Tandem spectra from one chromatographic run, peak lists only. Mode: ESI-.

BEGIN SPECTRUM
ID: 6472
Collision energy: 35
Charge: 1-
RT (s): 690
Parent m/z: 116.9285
|m/z|интенсивность (%)|
|---|---|
|99.9252|100|
|116.9279|58|
|100.9254|6|
|73.0291|3|
END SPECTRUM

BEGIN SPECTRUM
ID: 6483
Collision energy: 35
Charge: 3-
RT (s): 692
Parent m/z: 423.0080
|m/z|интенсивность (%)|
|---|---|
|278.9854|100|
|298.9919|96|
|318.9981|48|
|379.3570|36|
|405.3366|30|
|423.0069|28|
|339.0045|20|
|361.3466|17|
|402.9999|16|
|362.9868|16|
|382.9930|14|
|342.9806|13|
|248.9952|10|
|322.9933|6|
|314.9863|6|
|296.9966|4|
|316.9833|4|
|322.9750|4|
|343.0002|4|
|359.0109|4|
|302.9868|4|
|250.9932|4|
|334.9935|4|
|402.9767|3|
|256.9838|3|
|279.9888|3|
|276.9898|3|
|299.9955|3|
|255.0051|3|
|266.9861|3|
END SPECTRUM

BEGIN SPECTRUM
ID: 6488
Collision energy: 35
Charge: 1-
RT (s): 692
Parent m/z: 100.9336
|m/z|интенсивность (%)|
|---|---|
|100.9331|100|
|83.9304|61|
END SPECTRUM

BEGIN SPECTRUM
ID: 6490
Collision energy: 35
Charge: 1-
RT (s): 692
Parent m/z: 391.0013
|m/z|интенсивность (%)|
|---|---|
|266.9856|100|
|216.9887|32|
|286.9919|31|
|116.9952|10|
|306.9987|7|
|146.9872|6|
|68.9954|6|
|190.9927|6|
|218.9873|5|
|112.9851|5|
|264.9899|5|
|302.9863|5|
|170.9875|5|
|214.9923|5|
|92.9954|4|
|247.0183|4|
|244.9838|4|
|262.9932|4|
|178.9923|4|
|290.9863|4|
|234.9986|4|
|242.9873|4|
|350.9855|4|
|140.9954|4|
|222.9986|4|
|192.9890|4|
|108.9903|3|
|238.9934|3|
|330.9794|3|
|202.9929|3|
|194.9878|3|
|227.0117|3|
|128.9961|3|
|203.0125|3|
END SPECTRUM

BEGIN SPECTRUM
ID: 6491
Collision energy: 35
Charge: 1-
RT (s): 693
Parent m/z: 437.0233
|m/z|интенсивность (%)|
|---|---|
|272.9950|100|
|252.9889|72|
|293.0016|58|
|266.9855|35|
|216.9887|28|
|313.0079|28|
|290.9854|12|
|369.1735|11|
|96.9596|11|
|419.3527|11|
|154.9921|10|
|192.9891|10|
|222.9983|9|
|68.9954|9|
|112.9852|9|
|92.9953|9|
|392.3610|9|
|116.9951|8|
|332.9773|8|
|108.9901|8|
|228.9890|8|
|128.9962|8|
|204.9891|7|
|288.9899|7|
|146.9874|7|
|152.9961|6|
|333.0139|6|
|94.9946|6|
|336.9907|6|
|116.9280|6|
|197.0021|6|
|132.9900|6|
|376.9833|6|
|186.9986|6|
|245.0029|6|
|190.9931|5|
END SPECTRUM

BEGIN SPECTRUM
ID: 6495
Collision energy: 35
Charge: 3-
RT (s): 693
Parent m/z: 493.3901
|m/z|интенсивность (%)|
|---|---|
|493.3888|100|
|297.2430|10|
|449.3993|6|
|475.3785|6|
|215.1646|5|
|195.1385|3|
|295.2272|3|
|277.2165|2|
|279.2321|2|
|431.3889|2|
|213.1491|2|
|348.9905|1|
|197.1542|1|
|169.1594|1|
|300.9899|1|
|309.0150|1|
|392.9773|1|
|329.0218|1|
|328.9846|1|
|289.0089|1|
|368.9969|1|
|412.9843|1|
|305.0017|1|
|452.9997|1|
|280.9834|1|
|476.3816|1|
|432.9905|1|
|450.4030|1|
|365.3416|1|
|178.2917|1|
|282.9993|1|
|269.0024|1|
|349.0281|1|
|171.1023|1|
|364.9831|1|
|284.9958|1|
END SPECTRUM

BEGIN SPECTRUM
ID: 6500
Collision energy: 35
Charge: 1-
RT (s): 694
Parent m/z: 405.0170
|m/z|интенсивность (%)|
|---|---|
|240.9885|100|
|260.9945|88|
|281.0007|62|
|254.9853|28|
|301.0077|17|
|92.9953|16|
|204.9885|11|
|324.9900|11|
|112.9850|10|
|278.9848|9|
|68.9954|8|
|116.9280|8|
|154.9921|8|
|256.9839|8|
|192.9887|8|
|231.0040|8|
|216.9892|8|
|190.9923|7|
|276.9893|7|
|233.0022|7|
|228.9884|6|
|142.9922|6|
|166.9925|6|
|304.9831|5|
|238.9931|5|
|252.9889|5|
|146.9870|5|
|178.9925|5|
|170.9872|5|
|180.9895|5|
|217.0081|5|
|241.0098|5|
|108.9901|5|
|250.9939|4|
|224.9957|4|
|248.9950|4|
END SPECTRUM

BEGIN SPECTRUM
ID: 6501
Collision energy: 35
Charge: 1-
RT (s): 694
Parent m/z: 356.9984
|m/z|интенсивность (%)|
|---|---|
|161.0023|100|
|120.9900|97|
|92.9952|95|
|116.9952|93|
|204.9884|61|
|232.9832|51|
|182.9866|47|
|142.9919|44|
|140.9960|42|
|128.9962|39|
|130.9919|37|
|170.9867|35|
|112.9849|34|
|154.9918|33|
|266.9852|28|
|68.9953|27|
|108.9900|27|
|202.9926|26|
|94.9943|26|
|146.9869|26|
|166.9921|21|
|111.0057|21|
|186.9982|20|
|144.9907|19|
|132.9900|19|
|87.0082|19|
|178.9927|16|
|252.9896|16|
|228.9889|16|
|220.9838|16|
|180.9893|15|
|149.0023|15|
|104.9952|15|
|276.9886|15|
|316.9825|15|
|158.9869|14|
END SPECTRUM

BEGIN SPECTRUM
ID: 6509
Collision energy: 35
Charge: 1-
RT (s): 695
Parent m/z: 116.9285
|m/z|интенсивность (%)|
|---|---|
|99.9252|100|
|116.9279|57|
|100.9254|5|
END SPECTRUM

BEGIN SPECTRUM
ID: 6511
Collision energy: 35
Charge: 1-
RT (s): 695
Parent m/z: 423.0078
|m/z|интенсивность (%)|
|---|---|
|278.9856|100|
|298.9921|58|
|318.9984|18|
|248.9954|17|
|92.9953|11|
|228.9891|9|
|256.9838|8|
|379.3572|8|
|204.9886|8|
|116.9953|7|
|112.9851|6|
|68.9954|5|
|314.9862|5|
|202.9922|5|
|339.0052|5|
|170.9873|5|
|266.9857|5|
|279.9893|4|
|230.9872|4|
|250.9927|4|
|274.9939|4|
|276.9898|4|
|361.3469|4|
|302.9865|4|
|255.0050|4|
|234.9984|4|
|342.9808|4|
|192.9884|4|
|178.9931|4|
|154.9921|4|
|200.9969|4|
|128.9960|4|
|268.9841|4|
|94.9945|3|
|252.9889|3|
|233.0026|3|
END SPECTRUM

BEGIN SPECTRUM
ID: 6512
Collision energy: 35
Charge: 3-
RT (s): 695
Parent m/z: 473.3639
|m/z|интенсивность (%)|
|---|---|
|429.3729|100|
|328.9825|94|
|348.9885|69|
|455.3517|44|
|368.9947|34|
|113.0239|23|
|452.9973|19|
|412.9843|18|
|411.3626|17|
|392.9768|15|
|432.9901|15|
|279.2318|14|
|149.6224|13|
|309.0151|11|
|329.9858|10|
|364.9820|10|
|149.6119|10|
|289.0087|10|
|352.9832|10|
|298.9923|9|
|324.9899|9|
|285.0146|8|
|149.6320|8|
|278.9854|8|
|265.0087|8|
|349.9924|8|
|305.0022|8|
|389.0013|8|
|372.9896|8|
|326.9866|7|
|329.0210|7|
|369.9987|7|
|306.9800|7|
|300.9897|6|
|392.9997|6|
|282.9991|6|
END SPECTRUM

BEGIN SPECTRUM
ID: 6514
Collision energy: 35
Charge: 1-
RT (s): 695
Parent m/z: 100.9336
|m/z|интенсивность (%)|
|---|---|
|100.9331|100|
|83.9304|66|
END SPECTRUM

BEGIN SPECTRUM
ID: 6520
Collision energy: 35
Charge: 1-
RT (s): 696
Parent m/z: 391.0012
|m/z|интенсивность (%)|
|---|---|
|266.9856|100|
|216.9888|33|
|286.9919|30|
|116.9954|9|
|92.9952|6|
|306.9981|6|
|264.9888|6|
|290.9866|6|
|112.9851|6|
|214.9927|5|
|302.9862|5|
|254.9856|5|
|68.9953|5|
|180.9893|5|
|130.9920|4|
|154.9918|4|
|108.9903|4|
|218.9876|4|
|202.9933|4|
|146.9873|4|
|183.0060|4|
|222.9988|4|
|162.9990|4|
|203.0118|4|
|104.9953|4|
|128.9961|3|
|244.9842|3|
|243.0052|3|
|330.9806|3|
|190.9926|3|
|242.9873|3|
END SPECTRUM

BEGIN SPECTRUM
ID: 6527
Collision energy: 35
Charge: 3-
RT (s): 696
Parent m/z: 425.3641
|m/z|интенсивность (%)|
|---|---|
|425.3627|100|
|407.3522|38|
|363.3625|18|
|408.3559|3|
|364.3658|2|
END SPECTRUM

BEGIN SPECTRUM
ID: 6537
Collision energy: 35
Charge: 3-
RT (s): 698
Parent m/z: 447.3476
|m/z|интенсивность (%)|
|---|---|
|447.3449|100|
|403.3569|11|
|429.3362|4|
|282.9988|3|
|385.3462|3|
|303.0054|2|
|323.0117|2|
|379.3568|2|
|262.9929|1|
|404.3604|1|
|399.3231|1|
|343.0180|1|
|322.9919|1|
|386.9863|1|
|302.9860|1|
|255.0045|1|
|256.9833|1|
|346.9930|1|
|419.3500|1|
|342.9983|1|
END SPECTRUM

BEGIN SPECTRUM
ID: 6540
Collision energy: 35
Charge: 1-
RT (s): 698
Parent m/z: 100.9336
|m/z|интенсивность (%)|
|---|---|
|100.9331|100|
|83.9304|62|
END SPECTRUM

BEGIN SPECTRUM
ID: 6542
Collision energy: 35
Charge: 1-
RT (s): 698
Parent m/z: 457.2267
|m/z|интенсивность (%)|
|---|---|
|100.9331|100|
|172.9540|5|
|116.9280|4|
|101.9332|4|
END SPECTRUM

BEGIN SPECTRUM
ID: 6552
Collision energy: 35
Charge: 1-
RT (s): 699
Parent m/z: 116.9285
|m/z|интенсивность (%)|
|---|---|
|99.9252|100|
|116.9279|54|
|100.9253|4|
|73.0290|3|
END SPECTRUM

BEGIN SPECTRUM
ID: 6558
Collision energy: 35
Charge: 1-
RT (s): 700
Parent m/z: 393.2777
|m/z|интенсивность (%)|
|---|---|
|68.9953|100|
|112.9850|100|
|264.9892|80|
|146.9868|80|
|221.0021|64|
|248.9967|63|
|266.9856|58|
|240.9884|58|
|200.9965|52|
|269.0032|50|
|205.0077|50|
|216.9900|46|
|128.9962|46|
|178.9925|45|
|180.9890|45|
|292.9841|44|
|92.9954|43|
|116.9957|42|
|108.9901|42|
|228.9897|41|
|94.9946|41|
|96.9901|39|
|268.9841|39|
|166.9932|39|
|197.0017|38|
|256.9833|38|
|312.9904|36|
|284.9955|36|
|140.9955|34|
|194.9866|32|
|288.9902|32|
|86.9882|31|
|325.1837|31|
|190.9919|31|
|164.9960|31|
|242.9863|30|
END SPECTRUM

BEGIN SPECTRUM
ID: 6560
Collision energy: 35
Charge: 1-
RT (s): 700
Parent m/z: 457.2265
|m/z|интенсивность (%)|
|---|---|
|100.9331|100|
|101.9332|50|
|116.9280|6|
|102.9314|5|
|250.9930|4|
|294.9991|4|
|315.0058|4|
|146.9869|3|
|274.9928|3|
|240.9886|3|
END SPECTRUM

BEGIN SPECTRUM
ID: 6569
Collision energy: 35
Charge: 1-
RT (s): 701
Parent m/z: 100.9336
|m/z|интенсивность (%)|
|---|---|
|100.9331|100|
|83.9304|68|
END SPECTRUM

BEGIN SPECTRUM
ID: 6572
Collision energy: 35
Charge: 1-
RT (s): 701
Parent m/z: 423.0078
|m/z|интенсивность (%)|
|---|---|
|278.9855|100|
|298.9921|49|
|318.9985|15|
|248.9953|12|
|228.9889|11|
|92.9953|9|
|112.9852|7|
|192.9889|7|
|116.9954|7|
|68.9954|6|
|255.0053|5|
|256.9842|5|
|314.9867|5|
|276.9898|5|
|146.9871|5|
|250.9927|4|
|108.9901|4|
|202.9929|4|
|279.9882|4|
|234.9985|4|
|178.9921|4|
|214.9925|4|
|204.9892|4|
|322.9941|4|
|302.9886|3|
|342.9802|3|
|242.9856|3|
|339.0055|3|
|154.9921|3|
END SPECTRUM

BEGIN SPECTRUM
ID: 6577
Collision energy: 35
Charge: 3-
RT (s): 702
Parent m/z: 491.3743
|m/z|интенсивность (%)|
|---|---|
|491.3726|100|
|241.1803|10|
|267.1957|9|
|249.1853|6|
|473.3625|4|
|223.1698|2|
|143.0709|2|
|447.3835|1|
|366.9792|1|
|195.1749|1|
|97.0655|1|
|429.3727|1|
|179.1800|1|
|265.1801|1|
|306.9994|1|
|178.2955|1|
|327.0058|1|
|386.9851|1|
|347.0119|1|
END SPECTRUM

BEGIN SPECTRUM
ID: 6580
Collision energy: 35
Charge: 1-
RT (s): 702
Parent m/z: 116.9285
|m/z|интенсивность (%)|
|---|---|
|99.9252|100|
|116.9279|65|
|100.9254|6|
|73.0291|4|
END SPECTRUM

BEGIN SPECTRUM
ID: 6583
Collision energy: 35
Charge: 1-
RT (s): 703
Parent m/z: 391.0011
|m/z|интенсивность (%)|
|---|---|
|266.9856|100|
|216.9888|36|
|286.9920|31|
|116.9954|10|
|92.9953|10|
|112.9850|7|
|264.9892|7|
|68.9953|7|
|306.9982|7|
|302.9861|7|
|146.9873|6|
|108.9903|6|
|218.9867|6|
|178.9929|6|
|330.9804|6|
|128.9966|6|
|244.9840|5|
|310.9943|5|
|180.9893|5|
|391.0014|4|
|142.9924|4|
|94.9947|4|
|290.9882|4|
|190.9930|4|
|96.9597|4|
|262.9934|4|
|370.9948|4|
|194.9868|4|
|304.9830|4|
|170.9868|4|
|152.9963|4|
|282.9816|3|
|140.9958|3|
|202.9931|3|
|204.9896|3|
|154.9924|3|
END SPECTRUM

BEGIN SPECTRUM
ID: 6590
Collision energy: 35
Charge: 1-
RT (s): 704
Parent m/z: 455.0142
|m/z|интенсивность (%)|
|---|---|
|290.9858|100|
|310.9923|47|
|330.9984|29|
|240.9889|17|
|260.9952|8|
|112.9850|7|
|281.0011|7|
|113.0239|6|
|216.9892|6|
|288.9899|6|
|108.9903|5|
|128.9964|5|
|204.9901|5|
|192.9890|5|
|186.9985|5|
|326.9858|5|
|170.9870|5|
|194.9871|5|
|351.0049|5|
|266.9873|5|
|254.9868|5|
|190.9922|5|
|214.9927|5|
|268.9843|4|
|354.9815|4|
|146.9870|4|
|116.9283|4|
|304.9832|4|
|286.9926|4|
|166.9923|4|
|374.9875|4|
|234.9985|4|
|291.9894|4|
|218.9877|4|
|198.9983|4|
|68.9955|4|
END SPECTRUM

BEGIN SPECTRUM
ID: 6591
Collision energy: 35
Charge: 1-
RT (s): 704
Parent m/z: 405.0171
|m/z|интенсивность (%)|
|---|---|
|240.9890|100|
|260.9953|90|
|281.0013|69|
|254.9858|33|
|92.9953|17|
|301.0083|15|
|204.9892|14|
|192.9892|12|
|228.9895|11|
|68.9953|11|
|278.9857|10|
|276.9900|10|
|154.9920|10|
|128.9961|9|
|324.9915|9|
|233.0026|9|
|231.0049|8|
|304.9848|8|
|170.9870|8|
|112.9851|8|
|216.9894|7|
|268.9839|7|
|256.9845|7|
|180.9893|6|
|202.9930|6|
|116.9952|6|
|178.9927|6|
|132.9901|6|
|217.0081|6|
|210.9985|6|
|146.9872|6|
|220.9842|6|
|108.9902|5|
|186.9985|5|
|190.9923|5|
|236.9959|5|
END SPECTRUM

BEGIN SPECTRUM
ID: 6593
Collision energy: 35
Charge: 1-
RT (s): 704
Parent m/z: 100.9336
|m/z|интенсивность (%)|
|---|---|
|100.9331|100|
|83.9304|63|
END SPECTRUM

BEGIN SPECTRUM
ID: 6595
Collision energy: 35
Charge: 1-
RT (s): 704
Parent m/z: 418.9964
|m/z|интенсивность (%)|
|---|---|
|228.9885|100|
|255.0040|68|
|266.9850|67|
|294.9801|53|
|234.9979|40|
|216.9883|35|
|92.9952|32|
|154.9919|29|
|248.9946|27|
|275.0103|27|
|244.9833|27|
|178.9917|26|
|314.9862|22|
|116.9952|21|
|112.9849|20|
|290.9853|19|
|108.9901|18|
|186.9981|18|
|214.9922|16|
|295.0160|15|
|192.9885|15|
|318.9804|15|
|252.9889|15|
|204.9886|14|
|68.9953|14|
|94.9946|14|
|170.9868|14|
|166.9923|13|
|264.9892|13|
|146.9867|13|
|182.9867|12|
|202.9924|11|
|198.9987|11|
|142.9919|11|
|158.9867|10|
|190.9923|9|
END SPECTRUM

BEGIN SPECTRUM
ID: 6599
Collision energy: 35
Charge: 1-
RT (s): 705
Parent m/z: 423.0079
|m/z|интенсивность (%)|
|---|---|
|278.9856|100|
|298.9922|55|
|318.9989|15|
|248.9954|14|
|228.9891|10|
|92.9954|8|
|116.9951|7|
|250.9930|6|
|112.9850|6|
|192.9888|6|
|280.2355|5|
|68.9954|5|
|154.9922|5|
|276.9892|5|
|204.9893|4|
|94.9945|4|
|322.9931|4|
|342.9809|4|
|256.9839|4|
|128.9965|4|
|255.0055|4|
|146.9870|4|
|186.9985|4|
|152.9963|4|
|268.9842|4|
|314.9864|4|
|238.9936|4|
|214.9925|3|
|254.9868|3|
|130.9923|3|
|246.9992|3|
|230.9879|3|
|266.9863|3|
|339.0051|3|
|116.9280|3|
|170.9870|3|
END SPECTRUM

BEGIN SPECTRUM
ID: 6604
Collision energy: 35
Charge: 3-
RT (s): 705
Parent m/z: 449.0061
|m/z|интенсивность (%)|
|---|---|
|405.3730|100|
|431.3524|30|
|387.3622|15|
|305.0014|12|
|449.0056|11|
|325.0076|9|
|284.9948|9|
|406.3763|9|
|368.9766|6|
|388.9826|6|
|408.9898|5|
|348.9904|5|
|304.9843|5|
|345.0143|5|
|284.9779|4|
|264.9887|4|
|340.9824|4|
|281.0013|4|
|256.9835|4|
|344.9766|4|
|324.9901|4|
|278.9854|4|
|368.9972|4|
|389.0036|4|
|428.9968|4|
|260.9950|4|
|432.3554|3|
|178.2953|3|
|276.9895|3|
|285.0147|3|
END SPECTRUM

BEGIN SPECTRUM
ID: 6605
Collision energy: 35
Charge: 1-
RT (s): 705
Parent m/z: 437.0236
|m/z|интенсивность (%)|
|---|---|
|272.9944|100|
|252.9884|62|
|293.0007|55|
|266.9849|46|
|205.1588|34|
|313.0074|28|
|216.9882|27|
|92.9952|17|
|369.1722|16|
|96.9594|13|
|154.9917|13|
|68.9953|12|
|112.9850|12|
|108.9900|11|
|290.9858|10|
|204.9884|10|
|170.9866|10|
|146.9867|9|
|393.3723|9|
|333.0144|9|
|178.9925|8|
|288.9903|8|
|240.9881|8|
|166.9919|8|
|192.9891|8|
|186.9981|7|
|182.9862|7|
|222.9986|7|
|254.9860|7|
|356.9757|7|
|268.9836|7|
|250.9929|7|
|332.9773|7|
|228.9884|7|
|248.9968|6|
|336.9908|6|
END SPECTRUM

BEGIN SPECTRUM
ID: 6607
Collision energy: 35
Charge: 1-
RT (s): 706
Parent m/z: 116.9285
|m/z|интенсивность (%)|
|---|---|
|99.9253|100|
|116.9279|62|
|100.9254|6|
|73.0291|3|
END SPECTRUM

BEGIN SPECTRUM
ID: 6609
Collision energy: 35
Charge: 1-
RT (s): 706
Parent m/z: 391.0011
|m/z|интенсивность (%)|
|---|---|
|266.9858|100|
|286.9922|30|
|216.9887|30|
|116.9952|12|
|92.9953|8|
|146.9871|8|
|218.9868|8|
|264.9895|8|
|112.9850|8|
|222.9985|7|
|68.9954|7|
|128.9962|7|
|152.9962|6|
|306.9991|6|
|302.9861|6|
|330.9814|6|
|244.9840|6|
|290.9869|6|
|108.9904|5|
|154.9922|5|
|162.9991|5|
|178.9925|5|
|96.9598|5|
|170.9870|5|
|142.9923|5|
|194.9869|5|
|180.9891|4|
|350.9863|4|
|191.0118|4|
|182.9871|4|
|207.0054|4|
|238.9936|4|
|166.9926|4|
|240.9892|4|
|116.9283|4|
|120.9899|3|
END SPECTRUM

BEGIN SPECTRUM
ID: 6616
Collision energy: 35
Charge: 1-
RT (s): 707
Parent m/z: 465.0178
|m/z|интенсивность (%)|
|---|---|
|300.9896|100|
|252.9886|73|
|280.9831|70|
|320.9956|62|
|272.9945|54|
|341.0021|30|
|261.0134|26|
|228.9885|23|
|255.0044|23|
|216.9887|22|
|204.9887|21|
|146.9868|20|
|170.9867|19|
|266.9849|19|
|281.0193|18|
|290.9848|18|
|112.9851|18|
|234.9984|17|
|293.0012|17|
|256.9835|17|
|96.9595|16|
|244.9834|15|
|340.9817|15|
|178.9923|15|
|68.9953|14|
|94.9945|14|
|128.9959|14|
|241.0078|14|
|108.9901|14|
|361.0085|13|
|250.9931|13|
|154.9921|13|
|222.9980|13|
|364.9818|13|
|205.0081|13|
|264.9893|12|
END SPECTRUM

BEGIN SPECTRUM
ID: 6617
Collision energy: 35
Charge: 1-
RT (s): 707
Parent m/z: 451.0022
|m/z|интенсивность (%)|
|---|---|
|306.9800|100|
|240.9884|80|
|278.9849|68|
|267.0037|58|
|326.9862|56|
|287.0102|52|
|246.9979|46|
|433.3674|33|
|406.3761|29|
|307.0161|27|
|260.9944|27|
|92.9952|26|
|228.9888|25|
|346.9918|24|
|112.9849|22|
|170.9868|21|
|204.9886|21|
|216.9882|21|
|298.9914|20|
|68.9953|20|
|178.9920|18|
|248.9947|17|
|128.9960|17|
|108.9901|17|
|198.9980|16|
|116.9953|15|
|186.9979|15|
|389.3763|15|
|256.9832|15|
|190.9922|15|
|154.9916|15|
|276.9895|14|
|226.9920|14|
|192.9889|14|
|146.9867|14|
|350.9854|14|
END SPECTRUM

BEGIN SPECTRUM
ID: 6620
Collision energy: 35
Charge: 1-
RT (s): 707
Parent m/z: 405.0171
|m/z|интенсивность (%)|
|---|---|
|260.9946|100|
|240.9885|93|
|281.0007|75|
|254.9853|32|
|92.9953|23|
|204.9886|20|
|301.0069|18|
|154.9919|15|
|192.9889|14|
|278.9850|12|
|68.9953|12|
|112.9851|12|
|108.9901|12|
|116.9952|11|
|170.9868|10|
|190.9925|9|
|180.9891|9|
|324.9897|8|
|233.0028|8|
|146.9870|8|
|216.9891|8|
|304.9833|8|
|158.9870|8|
|320.9769|8|
|231.0042|8|
|120.9901|7|
|296.9963|7|
|166.9920|7|
|256.9839|7|
|116.9282|7|
|94.9945|6|
|140.9962|6|
|128.9963|6|
|152.9960|6|
|276.9881|6|
|228.9897|6|
END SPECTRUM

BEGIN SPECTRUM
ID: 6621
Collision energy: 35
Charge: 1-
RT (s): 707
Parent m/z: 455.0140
|m/z|интенсивность (%)|
|---|---|
|290.9858|100|
|310.9922|39|
|330.9982|25|
|240.9890|17|
|112.9851|10|
|68.9954|7|
|92.9952|6|
|242.9875|6|
|94.9945|6|
|260.9949|6|
|146.9872|5|
|192.9889|5|
|351.0041|5|
|288.9903|5|
|204.9890|5|
|216.9896|5|
|354.9810|5|
|326.9864|5|
|186.9985|5|
|266.9862|5|
|281.0012|5|
|262.9930|4|
|246.9983|4|
|170.9870|4|
|232.9833|4|
|178.9926|4|
|132.9902|4|
|108.9902|4|
|116.9280|4|
|100.9333|4|
|206.9872|3|
|268.9843|3|
|218.9870|3|
|128.9966|3|
|306.9806|3|
|234.9989|3|
END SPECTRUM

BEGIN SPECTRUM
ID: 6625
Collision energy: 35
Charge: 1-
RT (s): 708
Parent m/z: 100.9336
|m/z|интенсивность (%)|
|---|---|
|100.9331|100|
|83.9304|67|
END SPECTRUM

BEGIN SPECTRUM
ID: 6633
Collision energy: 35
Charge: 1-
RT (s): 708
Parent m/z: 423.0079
|m/z|интенсивность (%)|
|---|---|
|278.9856|100|
|298.9922|56|
|318.9987|18|
|248.9952|14|
|228.9890|12|
|92.9953|9|
|112.9851|8|
|116.9952|8|
|68.9953|7|
|280.2356|7|
|192.9892|6|
|154.9920|6|
|146.9871|6|
|204.9891|5|
|128.9965|5|
|279.9896|5|
|255.0055|5|
|108.9903|5|
|254.9866|4|
|266.9863|4|
|214.9931|4|
|250.9932|4|
|246.9991|4|
|256.9846|4|
|339.0063|4|
|342.9805|4|
|96.9597|4|
|130.9923|4|
|279.2321|4|
|230.9866|4|
|182.9866|4|
|94.9947|4|
|252.9901|4|
|234.9993|4|
|259.0000|4|
|362.9861|4|
END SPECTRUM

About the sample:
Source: Homo sapiens
Mass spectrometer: Thermo Orbitrap Fusion Lumos Tribrid
Study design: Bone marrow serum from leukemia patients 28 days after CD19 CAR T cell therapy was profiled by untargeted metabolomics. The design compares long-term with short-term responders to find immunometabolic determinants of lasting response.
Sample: material: bone marrow serum; time: day 28 after CAR T infusion; clinical group: leukemia, long-term responder to CD19 CAR T therapy; method: reversed-phase negative; treatment: CD19 CAR T cell therapy
Study: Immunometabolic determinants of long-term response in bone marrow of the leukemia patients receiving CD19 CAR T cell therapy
